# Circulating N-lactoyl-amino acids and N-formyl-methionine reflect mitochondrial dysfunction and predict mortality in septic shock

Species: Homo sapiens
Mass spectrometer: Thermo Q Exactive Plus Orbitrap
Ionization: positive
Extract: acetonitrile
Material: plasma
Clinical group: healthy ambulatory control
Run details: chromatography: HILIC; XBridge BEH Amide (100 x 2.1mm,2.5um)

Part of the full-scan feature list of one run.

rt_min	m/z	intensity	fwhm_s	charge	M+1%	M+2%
7.54	184.920	6.4e4	64	-	-	-
7.54	172.108	5.7e4	11	-	-	-
7.54	203.163	3.8e4	12	-	-	-
7.54	146.129	3.4e4	12	-	-	-
7.56	164.074	5.2e4	15	-	-	-
7.58	204.148	2.6e5	11	-	-	-
7.58	158.129	1.3e5	12	-	-	-
7.58	186.995	4.6e4	56	-	-	-
7.58	244.165	4.1e4	14	-	-	-
7.58	225.132	3.5e4	12	-	-	-
7.62	155.129	3.5e4	12	-	-	-
7.65	144.927	5.5e5	65	-	-	-
7.65	168.946	1.6e5	65	-	-	-
7.65	399.144	1.6e5	17	1	16	-
7.65	250.949	6.5e4	55	-	-	-
7.65	315.068	5.8e4	31	-	-	-
7.67	242.642	9.2e4	8	2	30	-
7.67	226.904	6.4e4	47	-	-	-
7.69	216.146	4.2e4	11	-	-	-
7.69	146.926	4.2e4	71	-	-	-
7.71	78.956	5.9e4	70	-	-	-
7.71	142.939	5.2e4	69	-	-	-
7.78	186.912	1.4e5	54	-	-	-
7.80	180.904	1.2e5	51	-	-	-
7.80	202.886	4.3e4	52	-	-	-
7.84	174.124	5.6e5	12	-	-	-
7.84	279.686	5.4e4	16	2	36	-
7.84	246.933	3.4e4	42	-	-	-
7.87	236.998	1.8e5	75	-	-	-
7.87	389.973	8.5e4	60	-	-	-
7.87	361.019	7.5e4	50	-	-	-
7.87	242.907	5.4e4	30	-	-	-
7.87	284.889	4.4e4	41	-	-	-
7.87	185.990	3.6e4	56	-	-	-
7.87	268.915	3.2e4	49	-	-	-
7.87	228.145	3.2e4	13	-	-	-
7.89	289.150	9.4e4	11	-	-	-
7.89	221.150	5.4e4	7	-	-	-
7.89	250.988	3.4e4	60	-	-	-
7.91	142.948	5.1e5	42	-	-	-
7.91	164.930	5.0e5	50	-	-	-
7.91	262.907	6.8e4	33	-	-	-
7.91	457.021	3.8e4	88	-	-	-
7.93	75.055	3.3e5	71	-	-	-
7.93	144.113	1.8e5	5	-	-	-
7.93	220.925	9.1e4	31	-	-	-
7.93	204.134	3.6e4	8	-	-	-
7.95	190.131	9.6e4	14	-	-	-
7.98	141.113	5.5e4	11	-	-	-
8.00	70.065	4.2e5	5	-	-	-
8.00	211.117	6.5e4	11	-	-	-
8.00	119.086	5.6e4	76	-	-	-
8.02	75.055	3.5e5	16	-	-	-
8.02	253.096	5.3e4	10	-	-	-
8.02	318.059	4.0e4	69	-	-	-
8.02	198.097	3.3e4	10	-	-	-
8.04	219.083	7.7e5	9	1	6	-
8.04	129.113	1.2e5	5	-	-	-
8.04	175.091	1.0e5	6	-	-	-
8.04	241.064	9.2e4	7	-	-	-
8.04	217.053	7.3e4	7	-	-	-
8.04	175.101	6.9e4	9	-	-	-
8.04	325.047	5.7e4	6	-	-	-
8.04	520.120	5.0e4	9	-	-	-
8.04	489.191	4.4e4	14	-	-	-
8.04	259.075	4.1e4	6	-	-	-
8.04	128.095	4.0e4	9	-	-	-
8.04	116.081	3.9e4	9	-	-	-
8.04	333.033	3.7e4	7	-	-	-
8.04	542.102	3.6e4	7	-	-	-
8.04	259.064	3.5e4	10	-	-	-
8.04	143.092	3.1e4	7	-	-	-
8.06	112.087	4.4e5	14	1	7	-
8.06	145.108	3.4e5	7	-	-	-
8.06	371.212	2.8e5	9	1	17	-
8.06	177.061	2.7e5	25	-	-	-
8.06	235.057	1.6e5	10	-	-	-
8.06	146.092	1.4e5	12	-	-	-
8.06	148.108	1.3e5	9	-	-	-
8.06	179.090	1.3e5	11	-	-	-
8.06	128.082	8.6e4	10	-	-	-
8.06	173.103	8.6e4	15	-	-	-
8.06	393.194	8.3e4	7	-	-	-
8.06	295.078	7.2e4	12	-	-	-
8.06	131.129	6.5e4	17	-	-	-
8.06	491.168	6.0e4	7	-	-	-
8.06	131.094	5.9e4	7	-	-	-
8.06	125.082	4.8e4	7	-	-	-
8.06	87.079	4.8e4	16	-	-	-
8.06	351.172	4.3e4	7	-	-	-
8.06	297.020	4.2e4	16	-	-	-
8.06	513.150	4.0e4	7	-	-	-
8.06	373.154	3.8e4	6	-	-	-
8.06	257.039	3.5e4	6	-	-	-
8.08	158.092	8.4e5	9	1	6	-
8.08	349.230	7.3e5	10	1	15	-
8.08	88.076	6.3e5	24	-	-	-
8.08	213.075	3.3e5	12	-	-	-
8.08	74.096	2.2e5	7	-	-	-
8.08	131.089	2.1e5	4	-	-	-
8.08	157.108	1.7e5	17	-	-	-
8.08	275.038	4.8e4	18	-	-	-
8.08	511.173	4.5e4	15	-	-	-
8.08	193.035	4.3e4	9	-	-	-
8.08	152.101	4.3e4	20	-	-	-
8.08	180.074	4.2e4	9	-	-	-
8.08	87.046	3.5e4	20	-	-	-
8.10	70.065	6.7e5	17	-	-	-
8.10	98.096	3.1e5	4	-	-	-
8.10	365.188	1.2e5	10	-	-	-
8.10	114.103	1.1e5	15	-	-	-
8.10	73.063	7.5e4	17	-	-	-
8.10	387.170	5.5e4	10	-	-	-
8.10	178.035	3.8e4	518	-	-	-
8.12	99.092	5.2e5	5	1	11	-
8.12	175.109	3.4e5	19	-	-	-
8.12	85.076	1.9e5	20	-	-	-
8.12	175.144	1.4e5	19	-	-	-
8.12	175.197	1.2e5	16	-	-	-
8.12	130.081	7.9e4	5	-	-	-
8.12	161.119	7.7e4	12	-	-	-
8.12	116.066	4.9e4	15	-	-	-
8.14	175.112	9.1e5	21	-	-	-
8.14	177.123	5.0e5	19	1	10	-
8.14	118.123	3.8e5	92	-	-	-
8.14	252.134	3.1e5	10	1	13	-
8.14	175.042	2.0e5	12	-	-	-
8.14	175.106	1.8e5	15	-	-	-
8.14	117.102	1.7e5	16	-	-	-
8.14	175.095	1.5e5	11	-	-	-
8.14	175.146	1.4e5	9	-	-	-
8.14	177.126	1.0e5	19	-	-	-
8.14	123.594	3.5e4	7	-	-	-
8.16	158.092	8.2e5	11	1	7	-
8.16	98.096	8.2e5	10	1	7	7
8.16	191.139	6.6e5	13	1	8	-
8.16	183.110	4.5e5	10	1	5	-
8.16	113.107	2.7e5	12	-	-	-
8.16	207.051	2.6e5	16	-	-	-
8.16	175.194	1.8e5	10	-	-	-
8.16	289.053	1.7e5	21	-	-	-
8.16	114.055	1.6e5	40	-	-	-
8.16	205.092	1.6e5	12	-	-	-
8.16	143.118	1.3e5	12	-	-	-
8.16	345.148	1.3e5	16	-	-	-
8.16	142.086	1.2e5	15	-	-	-
8.16	175.134	1.2e5	16	-	-	-
8.16	97.076	1.2e5	39	-	-	-
8.16	174.088	1.0e5	12	-	-	-
8.16	477.150	7.6e4	15	-	-	-
8.16	536.078	7.3e4	23	-	-	-
8.16	373.179	7.0e4	10	-	-	-
8.16	159.610	5.6e4	7	-	-	-
8.16	463.161	5.6e4	17	-	-	-
8.16	131.095	4.9e4	7	-	-	-
8.16	513.235	4.8e4	10	-	-	-
8.16	439.203	3.8e4	15	-	-	-
8.18	128.071	8.5e5	10	1	8	3
8.18	129.102	8.4e5	7	-	-	-
8.18	175.125	6.9e5	14	-	-	-
8.18	359.164	4.2e5	12	1	14	-
8.18	80.049	4.1e5	12	-	-	-
8.18	144.102	3.4e5	15	-	-	-
8.18	162.125	2.0e5	10	-	-	-
8.18	74.024	1.2e5	16	-	-	-
8.18	112.076	1.2e5	16	-	-	-
8.18	337.182	1.1e5	7	-	-	-
8.18	527.251	9.6e4	12	1	38	-
8.18	375.138	9.2e4	12	-	-	-
8.18	82.065	8.8e4	15	-	-	-
8.18	303.069	8.2e4	7	-	-	-
8.18	351.197	7.5e4	10	-	-	-
8.18	134.094	6.9e4	16	-	-	-
8.18	499.132	5.1e4	20	-	-	-
8.18	71.068	4.8e4	16	-	-	-
8.18	122.096	4.5e4	89	-	-	-
8.18	111.092	4.2e4	26	-	-	-
8.18	276.054	4.0e4	24	-	-	-
8.18	505.149	3.7e4	16	-	-	-
8.18	94.065	3.6e4	19	-	-	-
8.18	239.106	3.5e4	26	-	-	-
8.18	444.141	3.4e4	12	-	-	-
8.18	204.123	3.4e4	11	-	-	-
8.18	173.092	3.2e4	20	-	-	-
8.20	114.091	5.3e5	260	-	-	-
8.20	117.074	5.0e5	30	1	10	-
8.20	100.076	3.9e5	26	1	7	-
8.20	85.065	2.0e5	15	-	-	-
8.20	293.218	9.3e4	11	-	-	-
8.20	479.123	8.8e4	14	-	-	-
8.20	144.138	5.6e4	12	-	-	-
8.20	131.083	5.2e4	9	-	-	-
8.20	161.061	4.6e4	6	-	-	-
8.20	139.050	4.3e4	240	-	-	-
8.20	279.203	4.0e4	15	-	-	-
8.20	758.567	4.0e4	7	-	-	-
8.20	315.200	3.6e4	12	-	-	-
8.20	164.008	3.5e4	37	-	-	-
8.20	125.107	3.5e4	14	-	-	-
8.20	361.122	3.3e4	17	-	-	-
8.20	521.113	3.2e4	17	-	-	-
8.20	113.060	3.2e4	22	-	-	-
8.20	172.152	3.2e4	25	-	-	-
8.22	185.069	2.1e5	14	-	-	-
8.22	114.066	2.1e5	12	-	-	-
8.22	144.982	9.8e4	304	-	-	-
8.22	492.114	9.1e4	23	1	26	-
8.22	99.067	6.8e4	357	-	-	-
8.22	190.157	6.6e4	10	-	-	-
8.22	527.131	3.2e4	19	-	-	-
8.24	129.102	7.3e5	7	-	-	-
8.24	147.107	2.0e5	10	-	-	-
8.24	311.035	1.5e5	21	-	-	-
8.24	101.107	1.2e5	16	-	-	-
8.24	98.060	1.2e5	55	-	-	-
8.24	485.143	6.7e4	22	-	-	-
8.24	175.150	4.6e4	17	-	-	-
8.24	154.061	4.5e4	114	-	-	-
8.24	558.060	3.7e4	15	-	-	-
8.24	457.140	3.5e4	14	-	-	-
8.26	122.081	4.9e5	9	-	-	-
8.26	118.123	3.6e5	8	-	-	-
8.26	260.197	2.3e5	9	1	19	-
8.26	179.128	1.6e5	11	-	-	-
8.26	124.087	1.4e5	103	-	-	-
8.26	273.080	1.4e5	25	-	-	-
8.26	170.098	1.3e5	15	-	-	-
8.26	357.249	1.1e5	11	-	-	-
8.26	231.069	9.2e4	25	-	-	-
8.26	327.008	6.4e4	30	-	-	-
8.26	507.125	4.9e4	16	-	-	-
8.26	194.102	4.7e4	21	-	-	-
8.26	399.156	4.4e4	16	-	-	-
8.26	782.568	4.1e4	17	-	-	-
8.26	195.121	3.7e4	10	-	-	-
8.28	128.071	8.6e5	6	-	-	-
8.28	75.055	3.8e5	6	-	-	-
8.28	155.079	2.2e5	31	-	-	-
8.28	255.145	1.1e5	7	-	-	-
8.28	147.121	8.0e4	19	-	-	-
8.28	116.066	5.8e4	11	-	-	-
8.28	133.092	5.7e4	20	-	-	-
8.28	133.101	4.1e4	28	-	-	-
8.31	514.096	1.0e5	24	-	-	-
8.31	209.128	6.9e4	10	-	-	-
8.31	218.150	6.1e4	19	-	-	-
8.31	171.053	5.8e4	15	-	-	-
8.31	199.180	5.3e4	374	-	-	-
8.31	247.043	3.4e4	26	-	-	-
8.33	297.041	5.3e4	24	-	-	-
8.43	234.918	3.8e4	195	-	-	-
8.45	88.076	5.8e5	18	-	-	-
8.45	134.101	3.1e5	27	-	-	-
8.45	116.075	4.3e4	27	-	-	-
8.48	116.066	3.7e4	14	-	-	-
8.48	163.108	3.6e4	44	-	-	-
8.52	175.138	4.8e4	12	-	-	-
8.56	144.927	2.5e5	214	-	-	-
8.56	130.123	6.8e4	10	-	-	-
8.56	176.141	6.3e4	10	-	-	-
8.56	197.126	5.2e4	10	-	-	-
8.56	158.118	3.3e4	12	-	-	-
8.58	128.954	8.9e5	25	-	-	-
8.58	164.930	3.3e5	255	-	-	-
8.58	114.066	2.1e5	57	-	-	-
8.58	168.946	5.7e4	194	-	-	-
8.71	146.980	4.8e4	300	-	-	-
8.74	128.954	8.0e5	5	-	-	-
8.74	170.092	5.9e5	82	-	-	-
8.74	175.113	7.8e4	10	-	-	-
8.74	186.912	6.6e4	198	-	-	-
8.74	309.165	4.0e4	57	-	-	-
8.78	298.187	1.6e5	17	1	17	-
8.82	132.077	5.0e4	5	-	-	-
8.91	161.128	5.5e5	22	-	-	-
8.93	471.976	6.4e4	64	1	19	-
8.93	132.077	5.7e4	6	-	-	-
8.93	175.113	5.2e4	17	-	-	-
8.93	365.996	5.1e4	55	-	-	-
8.93	171.076	3.6e4	225	-	-	-
9.02	128.953	6.4e5	5	-	-	-
9.04	159.149	7.8e4	31	-	-	-
9.04	132.077	5.1e4	6	-	-	-
9.10	128.954	7.1e5	27	-	-	-
9.10	367.991	7.0e5	60	1	11	-
9.10	147.076	6.2e5	82	-	-	-
9.10	389.973	3.6e5	70	1	12	-
9.10	331.054	1.6e5	109	1	15	10
9.10	344.014	1.4e5	57	-	-	-
9.10	465.968	1.1e5	74	-	-	-
9.10	302.020	1.0e5	56	-	-	-
9.10	317.084	1.0e5	89	-	-	-
9.10	487.950	9.8e4	78	1	17	-
9.10	383.965	9.6e4	56	-	-	-
9.10	405.947	9.2e4	76	1	12	-
9.10	443.986	8.3e4	60	-	-	-
9.10	509.932	4.6e4	81	-	-	-
9.10	712.993	4.5e4	40	1	38	-
9.10	315.099	4.5e4	88	-	-	-
9.10	119.082	4.4e4	309	-	-	-
9.10	363.036	4.0e4	44	-	-	-
9.13	324.001	7.1e4	62	-	-	-
9.13	734.975	3.6e4	49	-	-	-
9.26	445.968	3.6e4	58	-	-	-
9.30	132.077	4.6e4	8	-	-	-
9.36	132.077	4.5e4	10	-	-	-
9.36	565.927	3.1e4	70	-	-	-
9.41	236.096	3.9e4	101	-	-	-
9.52	114.066	1.8e5	70	-	-	-
9.52	154.061	3.5e4	9	-	-	-
9.54	132.077	3.9e4	68	-	-	-
9.78	169.058	3.4e4	207	-	-	-
9.84	180.904	9.2e4	237	-	-	-
9.89	128.954	7.6e5	28	-	-	-
9.89	164.921	3.7e4	203	-	-	-
10.13	339.038	1.3e5	185	-	-	-
10.15	128.954	7.8e5	42	-	-	-
10.46	116.071	6.8e5	5	-	-	-
10.46	361.020	6.5e4	190	-	-	-
10.46	226.988	3.1e4	210	-	-	-
10.55	116.071	6.8e5	122	-	-	-
10.55	107.967	5.6e4	252	-	-	-
10.57	114.066	1.4e5	7	-	-	-
10.57	242.907	6.3e4	206	-	-	-
10.66	114.066	1.5e5	24	-	-	-
10.85	147.113	5.9e5	8	-	-	-
10.94	128.953	7.0e5	87	-	-	-
10.94	147.113	5.1e5	5	-	-	-
10.96	340.884	4.0e4	190	-	-	-
11.05	220.925	2.3e5	235	-	-	-
11.05	158.922	6.5e4	293	-	-	-
11.05	258.980	3.1e4	224	-	-	-
11.08	147.113	4.4e5	122	-	-	-
11.10	114.066	1.5e5	12	-	-	-
11.21	142.948	5.5e5	206	-	-	-
11.21	236.899	4.5e4	202	-	-	-
11.27	89.035	8.4e4	408	-	-	-
11.43	114.066	1.5e5	13	-	-	-
11.43	262.907	7.8e4	207	-	-	-
11.60	114.066	1.3e5	11	1	7	-
11.74	142.948	5.0e5	16	-	-	-
11.74	114.066	1.4e5	13	-	-	-
11.80	298.903	4.0e4	263	-	-	-
11.91	300.892	5.4e4	202	-	-	-
11.93	114.066	1.4e5	36	1	7	-
12.02	142.948	4.7e5	73	-	-	-
12.04	156.077	3.2e5	135	-	-	-
12.24	154.061	3.7e4	271	-	-	-
12.40	77.070	4.1e4	353	-	-	-
12.49	214.032	9.0e4	186	-	-	-
12.73	118.086	9.2e5	9	-	-	-
12.88	118.069	4.6e4	483	-	-	-
12.90	192.050	3.4e4	324	-	-	-
13.15	203.053	9.2e4	106	-	-	-
13.15	209.073	4.3e4	103	-	-	-
13.30	118.086	9.4e5	32	-	-	-
13.32	214.090	2.5e5	106	-	-	-
13.32	88.039	5.8e4	116	-	-	-
13.32	210.061	5.2e4	83	-	-	-
13.34	122.081	8.1e5	50	-	-	-
13.34	198.943	1.4e5	106	-	-	-
13.34	100.039	1.0e5	213	-	-	-
13.34	144.066	7.9e4	404	-	-	-
13.34	368.999	7.5e4	131	-	-	-
13.34	127.039	3.6e4	92	-	-	-
13.37	108.044	7.9e4	136	-	-	-
13.37	180.087	7.7e4	128	-	-	-
13.37	288.196	3.6e4	112	-	-	-
13.41	84.044	5.5e5	50	-	-	-
13.41	81.070	5.1e4	121	-	-	-
13.41	215.093	3.3e4	92	-	-	-
13.43	137.132	4.9e4	94	-	-	-
13.59	168.998	5.9e4	59	-	-	-
13.61	118.086	9.1e5	8	-	-	-
13.63	276.921	4.4e4	186	-	-	-
13.65	176.961	1.4e5	114	-	-	-
13.67	122.081	8.5e5	28	-	-	-
13.67	215.016	3.1e5	148	1	7	-
13.67	119.086	1.8e5	132	-	-	-
13.67	347.017	1.7e5	116	-	-	-
13.67	224.965	7.8e4	65	-	-	-
13.67	290.905	6.6e4	70	-	-	-
13.67	113.060	4.4e4	98	-	-	-
13.70	135.080	1.9e5	141	1	11	-
13.70	76.039	4.1e4	102	-	-	-
13.70	230.990	4.0e4	54	-	-	-
13.70	185.092	3.2e4	378	-	-	-
13.72	79.021	3.8e4	133	-	-	-
13.72	100.051	3.8e4	144	-	-	-
13.72	142.061	3.7e4	434	-	-	-
13.72	112.039	3.1e4	162	-	-	-
13.74	124.039	1.2e5	222	-	-	-
13.74	85.028	5.4e4	98	-	-	-
13.74	127.075	4.1e4	87	-	-	-
13.81	145.050	4.3e4	92	-	-	-
13.81	173.985	4.1e4	29	-	-	-
13.83	126.055	1.1e5	192	-	-	-
13.83	106.068	5.6e4	127	-	-	-
13.85	103.050	4.9e4	131	-	-	-
13.87	209.990	7.3e4	78	-	-	-
